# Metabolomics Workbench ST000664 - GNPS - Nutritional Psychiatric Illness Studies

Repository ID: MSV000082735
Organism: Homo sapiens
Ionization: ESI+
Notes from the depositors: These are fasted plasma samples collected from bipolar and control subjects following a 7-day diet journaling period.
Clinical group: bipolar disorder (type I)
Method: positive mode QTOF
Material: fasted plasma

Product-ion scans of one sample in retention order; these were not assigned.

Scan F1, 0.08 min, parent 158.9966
54.985:15
55.957:1
56.964:7
71.949:12
98.970:100
99.976:2
116.977:2
141.080:2

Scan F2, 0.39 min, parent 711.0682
177.031:13
283.033:19
284.955:12
285.030:26
287.025:11
292.861:20
336.033:45
338.030:100
340.029:32
389.042:14
391.033:37
393.031:21
442.037:19
444.030:71
446.027:49
495.031:12
497.028:59
499.027:64
530.789:16
546.921:26
605.028:16
658.025:13

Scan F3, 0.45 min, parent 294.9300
112.904:5
114.894:15
114.953:3
116.969:25
134.983:2
136.940:32
195.036:37
212.840:3
237.086:29
277.126:2
294.928:100

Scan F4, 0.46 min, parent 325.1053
136.942:4
160.045:6
160.903:19
166.949:3
243.022:23
325.103:100

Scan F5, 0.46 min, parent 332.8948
136.941:100
176.869:4
234.176:2
234.917:68
234.939:1
235.015:8
272.869:3
272.945:7
332.897:19

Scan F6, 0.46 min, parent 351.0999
104.993:2
160.899:1
187.001:5
252.921:23
268.938:3
269.010:4
351.102:100

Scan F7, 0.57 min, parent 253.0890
59.063:31
88.937:3
92.937:1
114.952:4
116.968:64
134.979:7
150.951:1
152.988:5
195.036:100

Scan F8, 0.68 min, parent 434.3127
59.063:12
107.085:2
108.090:1
117.069:1
119.086:26
120.090:17
121.094:5
133.064:2
135.080:11
136.084:7
137.085:4
147.069:1
148.067:1
282.145:2
283.147:4
314.986:2
376.253:1
376.263:2
399.210:1
416.218:3
417.218:84
434.313:100

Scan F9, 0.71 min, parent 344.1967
59.062:15
77.038:2
85.030:2
89.061:2
98.986:4
151.050:2
152.064:4
187.039:2
201.053:5
215.029:6
227.179:2
228.092:2
229.101:2
233.033:4
233.042:2
251.045:4
286.145:10
309.207:1
327.079:100
327.206:3
327.215:2
344.196:15

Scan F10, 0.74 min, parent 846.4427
119.086:12
135.081:3
281.138:5
295.118:2
397.203:2
415.211:100
432.237:53
846.440:21

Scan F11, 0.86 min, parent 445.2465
59.063:21
195.036:2
236.934:1
236.977:3
280.953:4
297.002:3
340.971:2
341.021:8
362.928:2
384.982:4
385.215:6
429.095:4
445.245:100

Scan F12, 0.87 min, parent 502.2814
88.076:27
119.087:12
133.096:2
135.083:2
281.139:1
359.213:1
405.345:3
405.367:2
415.212:28
422.365:1
441.986:10
485.180:3
485.356:2
485.393:2
502.279:100

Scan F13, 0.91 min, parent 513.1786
110.975:7
185.015:3
215.035:6
229.055:5
233.048:3
245.042:1
259.062:3
289.075:2
319.094:1
328.201:4
330.889:1
379.089:2
379.101:5
379.119:19
389.077:2
390.954:11
408.934:10
450.916:7
453.157:88
468.897:7
513.179:100

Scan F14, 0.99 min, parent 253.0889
59.062:49
88.935:5
114.952:2
116.968:91
134.977:4
152.989:2
195.035:100
236.171:2
253.086:14

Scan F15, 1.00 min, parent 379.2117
59.065:3
149.024:51
196.936:9
198.961:5
214.953:100
249.076:24
256.953:43
257.003:27
258.970:38
275.010:14
280.092:4
319.152:4

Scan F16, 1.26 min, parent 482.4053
59.067:1
89.060:8
133.085:15
177.109:9
184.071:26
207.029:1
239.149:5
281.055:4
283.050:2
283.176:85
297.083:3
355.070:1
429.346:10
447.348:4
464.330:8
465.367:23
465.389:7
480.804:4
482.404:100

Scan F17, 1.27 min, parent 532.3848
57.074:1
89.059:1
121.071:1
133.081:2
133.091:3
165.092:3
177.113:4
195.040:4
233.189:8
277.215:16
321.267:1
359.203:1
390.963:1
403.231:14
452.406:9
476.251:4
497.334:1
515.355:36
532.381:100

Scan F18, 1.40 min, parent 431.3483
59.063:69
116.967:13
134.980:1
152.987:1
195.037:47
237.083:66
431.348:100

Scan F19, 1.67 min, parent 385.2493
59.062:100
172.944:2
175.920:2
214.962:3
262.877:3
262.957:1
264.942:10
264.953:5
315.014:2
324.333:6
324.949:3
325.005:1
368.394:8
385.250:55

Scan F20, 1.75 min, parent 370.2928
57.072:1
71.088:10
85.105:5
88.081:6
89.060:5
93.073:4
119.088:3
121.065:28
127.152:6
133.087:4
165.093:24
209.115:6
227.129:100
232.982:6
293.000:1
293.015:1
317.145:5
335.309:5
352.325:4
353.269:46
353.343:12
370.295:68

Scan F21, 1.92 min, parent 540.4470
89.060:7
104.109:2
133.087:11
177.110:4
177.120:1
177.126:3
184.073:8
221.130:1
221.140:1
239.147:2
283.044:1
283.181:4
327.202:30
372.975:1
390.975:1
487.423:1
499.204:2
522.360:3
523.413:10
538.718:1
540.445:100

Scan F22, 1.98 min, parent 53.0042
53.005:100

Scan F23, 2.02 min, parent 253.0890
59.063:35
88.936:3
114.952:3
116.968:63
134.979:6
152.993:3
195.037:100
236.173:1
253.092:7

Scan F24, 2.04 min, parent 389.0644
116.969:25
134.978:5
152.986:2
195.035:100
223.058:1
371.053:21

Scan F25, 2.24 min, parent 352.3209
67.061:4
81.069:8
95.086:5
105.077:4
107.086:4
109.102:6
123.114:3
146.874:16
148.892:10
151.124:5
201.163:4
203.947:4
232.985:75
250.991:27
293.007:51
307.288:5
311.007:7
311.026:5
317.287:15
335.292:100
335.317:7
352.318:87

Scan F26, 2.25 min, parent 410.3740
57.071:3
59.063:19
71.086:4
89.063:3
113.129:2
115.077:5
121.029:4
149.024:100
167.033:11
239.145:5
261.152:7
279.161:6
393.222:18
393.235:13
393.292:2
393.310:6
393.331:6
410.376:33

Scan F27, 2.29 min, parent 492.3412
163.013:1
251.046:13
297.271:1
307.108:15
363.172:24
419.235:17
433.253:1
433.269:4
436.233:1
475.298:39
475.376:2
492.342:100

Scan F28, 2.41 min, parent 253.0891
59.063:37
88.937:2
92.934:1
114.951:3
116.968:70
134.978:6
152.990:3
193.921:1
195.036:100
253.089:9

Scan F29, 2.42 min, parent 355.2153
55.057:1
58.080:2
103.074:6
163.130:5
165.069:4
195.036:4
196.918:3
216.891:4
234.890:2
245.224:2
250.971:4
255.135:4
263.231:2
294.939:2
295.196:100
296.194:2
313.203:12
313.224:1
355.213:11

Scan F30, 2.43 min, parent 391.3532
59.065:16
71.085:5
113.135:3
116.969:3
117.975:2
149.023:100
167.035:17
177.093:3
195.038:6
197.041:6
214.959:8
279.155:3
279.173:4
283.149:5
295.195:1
303.072:3
330.931:2
356.281:3
391.354:25

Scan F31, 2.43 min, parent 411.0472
57.072:1
148.889:1
149.023:11
150.028:9
195.042:2
217.017:100
232.982:15
293.004:24
348.861:1
367.019:1
394.231:2

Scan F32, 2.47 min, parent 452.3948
59.063:3
89.061:14
133.085:21
149.024:3
177.113:7
195.126:6
221.141:4
239.149:100
271.940:1
331.957:1
333.027:2
390.978:1
391.359:2
399.310:2
399.325:3
417.223:2
417.329:5
435.352:14
435.371:30
452.391:72

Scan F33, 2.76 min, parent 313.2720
59.064:3
67.057:2
91.056:87
98.971:2
121.028:2
121.102:1
149.023:100
205.088:19
268.266:3
313.271:19

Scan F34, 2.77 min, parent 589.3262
59.063:16
587.446:1
589.326:100

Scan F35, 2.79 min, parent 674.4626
149.062:1
163.112:2
219.174:3
267.124:32
323.186:32
415.170:19
433.183:23
471.236:20
489.244:33
489.276:5
527.303:39
545.313:53
549.029:5
570.214:2
579.066:2
583.360:9
601.373:25
612.195:3
612.226:2
657.436:7
657.470:3
674.462:100

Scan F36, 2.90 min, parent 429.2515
195.033:2
272.964:1
295.195:100
309.207:3
313.206:18
329.005:3
369.228:21
371.051:6
383.331:2
429.253:79

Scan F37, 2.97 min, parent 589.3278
59.062:28
469.195:1
589.326:100

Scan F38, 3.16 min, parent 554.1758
73.048:3
207.032:10
223.063:24
225.040:3
267.000:22
268.980:2
281.051:24
285.011:3
297.082:6
299.063:2
341.021:4
355.070:75
371.102:100
429.090:2
445.124:3
519.134:2
519.153:2
537.149:8
554.175:18

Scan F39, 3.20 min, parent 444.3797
59.063:63
121.061:1
175.917:1
215.991:1
217.968:1
235.973:1
239.241:1
261.953:1
279.952:1
311.296:1
315.184:3
323.956:1
332.115:1
340.009:1
342.240:1
381.918:1
384.053:1
399.283:1
409.233:1
427.300:4
427.332:3
444.380:100

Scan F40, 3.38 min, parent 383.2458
59.064:3
81.072:1
107.051:2
130.934:2
154.932:2
172.952:3
172.981:2
174.930:2
216.942:1
218.925:1
256.963:2
301.145:3
309.210:5
322.991:3
323.226:100
324.228:4
338.995:1
339.014:2
341.238:21
359.247:1
383.250:13

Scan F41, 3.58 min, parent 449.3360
59.063:100
195.036:8
449.333:100

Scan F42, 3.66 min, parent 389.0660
116.968:27
134.977:4
152.987:2
195.036:100
310.995:1
329.007:2
371.054:20
389.066:7

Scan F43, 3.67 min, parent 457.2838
59.061:3
195.038:1
232.978:1
292.999:2
314.994:6
322.183:2
322.906:1
323.225:100
324.226:1
337.214:1
341.234:17
396.983:8
397.008:1
397.146:2
397.262:14
415.273:2
440.280:2
457.284:71

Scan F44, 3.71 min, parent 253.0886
59.063:41
88.938:3
114.952:2
116.968:68
134.979:6
152.989:2
195.036:100
253.090:10

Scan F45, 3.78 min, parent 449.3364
59.063:96
195.037:13
215.145:9
381.293:63
387.319:3
389.302:12
391.215:3
414.334:3
432.341:13
449.337:100

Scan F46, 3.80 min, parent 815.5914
323.226:24
341.235:5
397.262:9
415.271:7
457.283:100
475.297:2
489.307:2
663.518:9
681.528:10
755.568:37
815.589:90

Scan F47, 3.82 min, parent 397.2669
71.092:1
89.061:2
101.063:3
114.133:3
119.072:3
149.020:11
150.023:6
250.083:5
262.150:4
295.042:2
323.225:71
341.230:22
380.220:10
397.267:100

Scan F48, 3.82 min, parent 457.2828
322.198:1
323.226:100
341.237:16
367.255:1
396.981:2
397.262:11
415.266:2
457.282:79

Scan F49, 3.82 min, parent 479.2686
59.070:4
195.035:40
213.007:16
314.974:13
314.988:26
405.233:40
419.246:15
462.300:21
479.274:100

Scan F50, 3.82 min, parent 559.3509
140.987:12
201.045:76
219.048:7
365.136:15
365.320:22
559.351:100

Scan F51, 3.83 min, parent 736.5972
75.044:2
245.165:3
267.272:10
268.272:11
269.274:5
285.276:3
341.303:50
342.309:77
343.309:32
359.315:55
360.321:100
361.323:64
375.153:3
376.339:35
377.348:72
378.139:3
378.288:54
378.349:40
557.441:47
557.459:7
557.943:3
736.594:16

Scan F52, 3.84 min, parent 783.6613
59.063:7
184.072:10
185.083:1
381.299:7
395.075:2
407.305:1
424.323:3
425.269:2
686.547:1
783.661:100

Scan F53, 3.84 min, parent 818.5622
323.224:17
324.222:1
341.230:2
341.241:1
397.260:6
397.280:1
458.281:2
459.274:1
459.304:1
460.258:63
478.266:3
478.284:1
489.302:1
577.403:1
663.526:3
664.526:1
681.534:2
682.516:1
755.570:4
756.569:8
758.582:1
818.563:100

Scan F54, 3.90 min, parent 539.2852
195.032:2
213.008:6
282.047:2
371.068:4
375.003:2
381.294:3
405.227:21
418.028:1
419.251:1
423.241:2
447.189:4
476.950:4
479.266:100
522.140:3
539.283:33

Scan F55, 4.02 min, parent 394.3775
59.062:100
71.087:9
89.062:15
148.888:8
149.021:30
150.031:10
151.033:11
152.030:13
195.121:70
227.201:7
232.987:64
250.993:13
293.002:57
311.014:18
335.036:9
353.029:13
376.293:9
377.222:12
377.266:14
377.289:7
377.325:29
377.345:14

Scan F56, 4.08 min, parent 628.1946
73.048:2
149.045:1
207.033:6
223.063:25
225.042:2
241.073:3
267.000:21
281.052:21
285.009:2
297.083:9
299.065:2
341.017:17
355.069:95
359.037:1
371.101:100
389.111:2
415.258:1
429.086:17
445.119:28
593.154:6
611.171:5
628.195:52

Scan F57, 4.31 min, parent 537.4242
59.062:24
147.067:2
195.032:6
239.002:1
281.052:9
282.050:14
342.024:1
372.947:2
416.040:4
417.156:5
504.105:10
520.136:6
537.423:100

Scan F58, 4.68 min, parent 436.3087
57.074:5
71.088:5
85.101:4
113.060:2
127.147:3
149.023:20
218.193:2
275.160:9
287.941:2
290.180:2
293.174:5
314.990:2
315.991:7
351.260:2
374.272:18
375.896:2
376.289:82
377.071:2
394.303:12
394.331:4
419.309:35
436.306:100

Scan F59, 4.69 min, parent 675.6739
95.084:1
125.097:1
135.122:1
156.135:2
163.149:1
177.169:2
184.073:28
184.172:2
185.074:6
186.078:2
195.170:1
207.210:3
254.252:2
303.292:1
303.307:6
320.276:3
321.293:2
321.314:15
337.257:2
338.340:100
338.390:2
675.671:32

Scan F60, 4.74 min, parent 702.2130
73.048:2
207.027:4
223.064:15
266.998:16
281.052:22
285.010:3
297.081:13
299.056:2
315.091:5
341.018:35
355.071:77
359.039:4
371.101:63
415.040:2
429.088:56
445.122:43
463.130:4
503.299:2
519.141:9
667.175:17
685.189:3
702.213:100
